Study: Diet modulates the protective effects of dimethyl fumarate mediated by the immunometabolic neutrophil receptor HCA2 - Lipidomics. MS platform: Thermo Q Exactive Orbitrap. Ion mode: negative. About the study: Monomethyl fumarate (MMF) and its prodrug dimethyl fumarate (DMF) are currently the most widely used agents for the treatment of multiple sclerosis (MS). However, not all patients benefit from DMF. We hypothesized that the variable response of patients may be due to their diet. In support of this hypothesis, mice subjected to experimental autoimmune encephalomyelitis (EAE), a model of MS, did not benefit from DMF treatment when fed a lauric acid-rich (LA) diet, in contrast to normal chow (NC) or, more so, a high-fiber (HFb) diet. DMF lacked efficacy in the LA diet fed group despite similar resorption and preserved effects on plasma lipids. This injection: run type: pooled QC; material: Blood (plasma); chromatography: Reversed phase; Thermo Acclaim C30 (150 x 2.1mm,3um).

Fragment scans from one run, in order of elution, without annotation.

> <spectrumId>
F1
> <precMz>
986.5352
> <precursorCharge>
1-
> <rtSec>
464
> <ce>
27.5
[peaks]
91.9716 <0.069>, 91.9778 <0.131>, 112.9872 <1.000>, 116.9791 <0.043>, 124.9662 <0.047>,
184.1257 <0.042>, 232.9621 <0.041>, 240.8996 <0.044>, 340.7411 <0.044>, 432.1764 <0.041>,
459.0542 <0.045>, 530.2065 <0.047>, 568.9390 <0.046>, 603.8976 <0.040>, 904.1364 <0.047>
//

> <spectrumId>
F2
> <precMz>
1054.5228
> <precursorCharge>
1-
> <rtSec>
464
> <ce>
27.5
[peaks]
91.9739 <0.268>, 91.9801 <0.086>, 112.9872 <1.000>, 130.9679 <0.050>, 180.9751 <0.057>,
226.2128 <0.054>, 355.0080 <0.054>, 487.1849 <0.054>, 553.5772 <0.060>, 860.2423 <0.064>
//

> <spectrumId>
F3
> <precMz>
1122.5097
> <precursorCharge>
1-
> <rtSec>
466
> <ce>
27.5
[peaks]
91.9729 <0.293>, 91.9792 <0.120>, 112.9872 <1.000>, 117.0664 <0.070>, 180.9748 <0.108>,
248.9617 <0.104>, 442.5263 <0.076>, 517.9413 <0.074>
//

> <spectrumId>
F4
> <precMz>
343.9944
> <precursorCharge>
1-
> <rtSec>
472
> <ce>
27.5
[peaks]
63.9116 <0.140>, 71.9950 <0.123>, 78.9087 <0.140>, 91.9722 <0.237>, 91.9781 <0.417>,
103.9216 <0.284>, 160.8983 <0.143>, 186.0046 <0.145>, 227.9858 <0.272>, 256.0158 <0.512>,
300.0065 <1.000>, 305.7791 <0.168>, 343.9956 <0.541>
//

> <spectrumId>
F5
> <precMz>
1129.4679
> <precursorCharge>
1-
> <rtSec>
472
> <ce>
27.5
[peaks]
85.0679 <0.095>, 86.8921 <0.138>, 91.9754 <0.680>, 189.2241 <0.104>, 241.0116 <0.121>,
255.2338 <0.163>, 330.9818 <0.338>, 391.2286 <0.159>, 398.9682 <0.159>, 755.2066 <0.123>,
857.5168 <1.000>
//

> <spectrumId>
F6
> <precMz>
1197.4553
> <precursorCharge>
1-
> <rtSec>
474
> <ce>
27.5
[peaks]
91.9723 <0.717>, 91.9787 <0.680>, 330.9809 <0.292>, 398.9674 <0.656>, 507.0157 <0.217>,
523.3364 <0.220>, 594.0450 <0.225>, 789.2644 <0.285>, 857.5157 <1.000>
//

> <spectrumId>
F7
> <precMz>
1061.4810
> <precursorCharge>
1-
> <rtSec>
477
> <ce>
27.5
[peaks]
91.9749 <0.605>, 231.2912 <0.114>, 262.9942 <0.136>, 297.7797 <0.124>, 303.2336 <0.341>,
330.9811 <0.268>, 391.2230 <0.168>, 495.8034 <0.125>, 648.6495 <0.138>, 857.5217 <1.000>
//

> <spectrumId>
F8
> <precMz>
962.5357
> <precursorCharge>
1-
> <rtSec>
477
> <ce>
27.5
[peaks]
91.9729 <0.161>, 91.9791 <0.093>, 112.9871 <1.000>, 121.1547 <0.046>, 299.9742 <0.041>,
377.2387 <0.045>, 410.4750 <0.039>, 452.7910 <0.053>, 487.2590 <0.041>, 553.3832 <0.044>,
760.3256 <0.042>
//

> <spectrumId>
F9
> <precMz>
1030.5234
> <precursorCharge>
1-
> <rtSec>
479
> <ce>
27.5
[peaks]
91.9710 <0.047>, 91.9763 <0.155>, 103.0884 <0.040>, 110.0792 <0.038>, 112.9871 <1.000>,
180.9740 <0.086>, 315.6691 <0.042>, 371.3649 <0.043>
//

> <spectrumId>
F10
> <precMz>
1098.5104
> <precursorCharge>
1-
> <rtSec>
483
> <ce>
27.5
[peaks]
91.9722 <0.132>, 91.9784 <0.187>, 112.9872 <1.000>, 134.9964 <0.066>, 135.9884 <0.083>,
180.9745 <0.165>, 196.0067 <0.066>, 248.9597 <0.133>, 268.3246 <0.085>, 276.2027 <0.068>,
645.9365 <0.072>, 1051.0338 <0.090>, 1053.0365 <0.073>
//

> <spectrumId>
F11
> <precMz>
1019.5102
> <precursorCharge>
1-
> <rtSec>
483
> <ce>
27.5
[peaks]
91.9756 <1.000>, 108.0761 <0.166>, 123.8291 <0.174>, 141.9531 <0.192>, 197.0664 <0.203>,
241.0133 <0.201>, 258.2003 <0.166>, 281.2484 <0.476>, 303.2347 <0.256>, 342.8131 <0.182>,
417.2398 <0.246>, 527.3875 <0.228>, 579.2924 <0.218>, 706.8915 <0.203>, 883.5332 <0.990>,
934.8391 <0.196>
//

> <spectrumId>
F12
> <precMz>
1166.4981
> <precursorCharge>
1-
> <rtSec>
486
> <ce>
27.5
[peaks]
91.9748 <0.601>, 112.9871 <1.000>, 140.0023 <0.138>, 180.9738 <0.252>, 248.9606 <0.138>,
260.2168 <0.146>, 457.2217 <0.153>, 780.4677 <0.141>, 838.9163 <0.147>
//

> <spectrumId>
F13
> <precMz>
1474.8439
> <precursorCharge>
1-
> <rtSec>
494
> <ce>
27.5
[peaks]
167.1144 <0.299>, 306.0830 <1.000>, 347.7369 <0.286>, 355.3169 <0.289>, 407.9022 <0.282>,
439.3975 <0.284>, 451.1364 <0.341>, 1474.8304 <0.642>
//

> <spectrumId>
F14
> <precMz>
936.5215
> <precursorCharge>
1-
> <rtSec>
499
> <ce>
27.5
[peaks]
91.9723 <0.240>, 91.9786 <0.376>, 96.9034 <0.135>, 103.9132 <0.134>, 112.9873 <1.000>,
124.0346 <0.123>, 217.2608 <0.121>, 259.3102 <0.140>, 304.7704 <0.130>, 309.0092 <0.125>,
350.9501 <0.123>, 446.7311 <0.129>, 568.9406 <0.141>
//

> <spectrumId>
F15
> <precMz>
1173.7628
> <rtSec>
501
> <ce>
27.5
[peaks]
91.9764 <0.209>, 257.1548 <0.128>, 589.7960 <0.043>, 607.4001 <0.043>, 874.0989 <0.041>,
895.5701 <0.046>, 991.6959 <0.042>, 1111.3673 <0.047>, 1173.7609 <1.000>
//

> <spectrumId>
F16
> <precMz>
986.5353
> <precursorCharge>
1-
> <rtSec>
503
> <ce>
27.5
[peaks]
71.0303 <0.024>, 80.9722 <0.026>, 89.0506 <0.026>, 91.9766 <0.098>, 112.9869 <1.000>,
232.2124 <0.032>
//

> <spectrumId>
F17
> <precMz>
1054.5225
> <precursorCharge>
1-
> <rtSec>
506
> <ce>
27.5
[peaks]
91.9747 <0.211>, 112.9873 <1.000>, 164.1931 <0.054>, 180.9749 <0.083>, 240.7457 <0.057>,
733.7480 <0.057>, 892.7994 <0.046>
//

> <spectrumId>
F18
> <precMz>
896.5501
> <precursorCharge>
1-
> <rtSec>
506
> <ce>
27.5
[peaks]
91.9745 <0.879>, 100.9107 <0.165>, 241.0122 <0.320>, 241.2179 <0.286>, 288.2931 <0.198>,
339.7048 <0.143>, 339.7442 <0.152>, 400.9880 <0.147>, 539.2630 <0.197>, 828.5596 <1.000>
//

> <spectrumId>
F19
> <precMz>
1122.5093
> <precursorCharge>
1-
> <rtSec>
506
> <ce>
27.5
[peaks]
91.9753 <0.596>, 91.9805 <0.109>, 92.9473 <0.088>, 112.9870 <1.000>, 180.9743 <0.173>,
200.2254 <0.089>, 321.8865 <0.092>, 546.9210 <0.093>
//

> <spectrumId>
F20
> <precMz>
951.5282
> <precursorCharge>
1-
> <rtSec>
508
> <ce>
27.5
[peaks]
91.9768 <0.130>, 112.9871 <1.000>, 559.0536 <0.115>, 767.2347 <0.096>
//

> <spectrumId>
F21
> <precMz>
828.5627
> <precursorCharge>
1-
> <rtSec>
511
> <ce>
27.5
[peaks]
78.9592 <0.094>, 91.9775 <0.201>, 92.0668 <0.063>, 152.9970 <0.239>, 171.8514 <0.047>,
223.0018 <0.133>, 241.0124 <0.750>, 241.2176 <0.884>, 259.0223 <0.078>, 279.2325 <0.075>,
288.2927 <0.951>, 377.2105 <0.343>, 538.9565 <0.056>, 539.2643 <0.236>, 545.3219 <0.049>,
679.9938 <0.063>, 828.5629 <1.000>
//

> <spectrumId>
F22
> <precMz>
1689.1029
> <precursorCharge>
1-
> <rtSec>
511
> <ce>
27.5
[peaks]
138.8099 <0.383>, 139.1517 <0.353>, 171.8451 <0.342>, 275.9198 <0.488>, 497.8091 <0.601>,
509.0798 <0.627>, 687.5467 <1.000>, 753.0641 <0.586>, 818.3226 <0.729>, 847.9130 <0.661>,
858.1157 <0.624>, 978.7538 <0.610>, 1132.6395 <0.728>, 1213.8199 <0.782>, 1582.5399 <0.805>
//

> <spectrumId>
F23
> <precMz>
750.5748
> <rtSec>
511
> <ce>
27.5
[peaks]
78.9594 <0.042>, 91.9759 <0.072>, 168.0442 <0.114>, 169.0478 <0.029>, 170.0485 <0.038>,
224.0710 <0.025>, 227.2024 <0.797>, 255.2061 <0.039>, 255.2334 <1.000>, 255.2612 <0.032>,
335.2528 <0.021>, 452.2774 <0.050>, 480.3120 <0.024>, 688.5504 <0.038>, 689.5551 <0.042>,
690.5570 <0.258>
//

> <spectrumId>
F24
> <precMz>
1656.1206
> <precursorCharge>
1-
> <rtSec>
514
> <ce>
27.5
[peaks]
166.7910 <0.163>, 168.0437 <0.203>, 250.2070 <0.219>, 255.2335 <0.594>, 283.2429 <0.536>,
285.7852 <0.253>, 327.2330 <1.000>, 388.9236 <0.233>, 410.9948 <0.229>, 417.0436 <0.253>,
462.2965 <0.228>, 568.6711 <0.290>, 722.6255 <0.465>, 790.5400 <0.632>, 1571.2528 <0.334>
//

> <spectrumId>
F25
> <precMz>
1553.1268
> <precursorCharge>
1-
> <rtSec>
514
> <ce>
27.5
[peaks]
114.7220 <0.044>, 168.0441 <0.126>, 170.4259 <0.057>, 178.5091 <0.060>, 188.0836 <0.060>,
196.5762 <0.068>, 274.3426 <0.075>, 281.8721 <0.074>, 324.5622 <0.086>, 333.5460 <0.089>,
335.4615 <0.075>, 687.5469 <1.000>, 688.5479 <0.717>, 1228.0365 <0.100>, 1378.3838 <0.112>
//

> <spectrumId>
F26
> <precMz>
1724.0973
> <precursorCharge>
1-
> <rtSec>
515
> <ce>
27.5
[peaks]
151.3745 <0.480>, 263.1533 <0.656>, 266.3199 <0.695>, 306.0922 <0.705>, 339.3672 <0.778>,
387.0374 <0.669>, 1167.7802 <1.000>
//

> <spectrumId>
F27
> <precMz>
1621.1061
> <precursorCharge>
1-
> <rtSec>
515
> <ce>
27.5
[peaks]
112.9867 <0.758>, 117.8441 <0.141>, 121.9967 <0.161>, 131.9744 <0.146>, 139.3828 <0.161>,
146.6334 <0.144>, 154.0251 <0.150>, 168.0440 <0.156>, 187.7349 <0.190>, 196.9656 <0.174>,
293.5410 <0.200>, 303.5402 <0.207>, 320.7072 <0.220>, 406.2264 <0.257>, 563.1509 <0.264>,
687.5438 <1.000>
//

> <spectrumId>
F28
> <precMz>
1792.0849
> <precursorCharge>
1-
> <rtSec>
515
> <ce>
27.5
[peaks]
142.0481 <0.421>, 162.8362 <0.496>, 167.2287 <0.470>, 171.2126 <0.467>, 214.5113 <0.566>,
242.3885 <0.582>, 260.5693 <0.622>, 483.8544 <0.811>, 627.2996 <0.733>, 715.3773 <0.807>,
752.5037 <0.833>, 762.5945 <0.832>, 813.4454 <0.706>, 1128.9977 <1.000>
//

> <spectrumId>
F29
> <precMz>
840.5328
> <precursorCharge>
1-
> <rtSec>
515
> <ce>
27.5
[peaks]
82.8749 <0.212>, 91.9723 <0.452>, 91.9781 <0.503>, 102.9582 <0.480>, 151.8507 <0.203>,
255.2333 <0.854>, 279.2416 <0.192>, 283.2441 <0.520>, 286.2886 <0.217>, 327.2343 <1.000>,
540.6677 <0.216>, 667.5670 <0.298>
//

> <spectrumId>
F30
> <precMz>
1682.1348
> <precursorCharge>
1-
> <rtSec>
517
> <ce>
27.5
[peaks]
122.7608 <0.486>, 123.3553 <0.483>, 283.2446 <0.648>, 327.2308 <0.709>, 342.8249 <0.595>,
651.4307 <0.783>, 722.6173 <1.000>, 723.6326 <0.774>, 802.6707 <0.741>, 1046.9670 <0.821>,
1102.2509 <0.816>, 1413.6307 <0.928>
//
